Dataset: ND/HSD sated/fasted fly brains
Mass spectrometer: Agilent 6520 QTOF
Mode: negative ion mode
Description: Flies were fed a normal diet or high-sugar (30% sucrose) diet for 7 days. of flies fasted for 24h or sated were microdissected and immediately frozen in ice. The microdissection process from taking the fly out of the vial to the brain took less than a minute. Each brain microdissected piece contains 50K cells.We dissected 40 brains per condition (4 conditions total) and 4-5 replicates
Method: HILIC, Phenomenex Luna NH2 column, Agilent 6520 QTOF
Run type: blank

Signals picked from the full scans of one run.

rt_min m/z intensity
0.14 473.843 5.7e2
0.16 727.985 6.4e2
0.23 254.907 6.4e2
0.28 473.841 8.7e2
0.28 312.908 8.5e2
0.28 318.890 6.9e2
0.28 275.107 5.1e2
0.29 395.868 1.1e3
0.29 176.930 6.5e2
0.29 212.076 5.2e2
0.31 235.182 8.1e2
0.31 380.901 6.9e2
0.33 177.043 1.1e3
0.33 293.894 7.2e2
0.33 254.904 7.1e2
0.33 330.916 6.6e2
0.33 706.997 6.4e2
0.34 358.883 5.6e2
0.36 473.847 8.1e2
0.36 1062.028 5.4e2
0.36 855.982 5.3e2
0.38 198.953 6.8e2
0.38 439.874 5.8e2
0.41 177.038 9.5e2
0.41 370.865 7.4e2
0.44 311.907 8.0e2
0.46 129.091 7.7e2
0.48 354.851 6.7e2
0.48 116.996 5.3e2
0.48 271.086 5.3e2
0.49 209.070 8.0e2
0.49 318.887 7.0e2
0.53 866.003 5.2e2
0.54 234.921 1.1e3
0.56 370.867 7.8e2
0.56 150.934 6.5e2
0.56 314.902 6.1e2
0.58 212.073 6.2e2
0.58 380.905 6.1e2
0.58 241.217 5.3e2
0.59 311.904 6.9e2
0.61 374.851 6.0e2
0.63 177.041 9.5e2
0.63 364.893 5.3e2
0.64 195.032 5.3e2
0.68 456.831 1.1e3
0.68 138.940 6.8e2
0.68 330.919 5.4e2
0.68 263.044 5.2e2
0.69 395.868 7.9e2
0.69 281.249 5.7e2
0.69 994.026 5.7e2
0.71 194.934 1.2e3
0.71 275.106 7.5e2
0.71 214.915 6.7e2
0.71 412.823 6.0e2
0.71 176.983 5.7e2
0.74 473.844 7.0e2
0.74 605.999 6.8e2
0.74 1062.016 6.0e2
0.74 535.809 5.2e2
0.76 364.886 5.3e2
0.78 293.889 5.6e2
0.79 253.023 7.0e2
0.79 256.238 5.8e2
0.81 314.898 7.6e2
0.81 235.181 6.8e2
0.83 254.908 6.9e2
0.84 330.914 7.8e2
0.86 196.901 5.3e2
0.88 388.815 5.5e2
0.93 177.040 1.1e3
0.93 263.047 5.3e2
0.96 352.855 7.7e2
0.98 257.924 1.0e3
0.98 440.868 7.1e2
0.99 114.925 6.5e2
0.99 500.834 5.3e2
1.01 380.900 9.8e2
1.01 1042.040 8.3e2
1.01 318.888 6.7e2
1.03 141.016 1.2e3
1.03 358.878 8.5e2
1.03 706.994 7.8e2
1.03 271.082 6.7e2
1.03 254.903 6.5e2
1.04 352.858 8.5e2
1.04 137.936 5.1e2
1.06 476.840 8.1e2
1.06 412.824 6.9e2
1.06 205.160 6.3e2
1.06 354.851 6.1e2
1.08 186.975 9.1e2
1.08 314.898 7.1e2
1.09 440.872 7.5e2
1.09 1010.026 5.9e2
1.09 1016.978 5.9e2
1.09 994.031 5.8e2
1.11 259.921 9.4e2
1.11 112.984 7.8e2
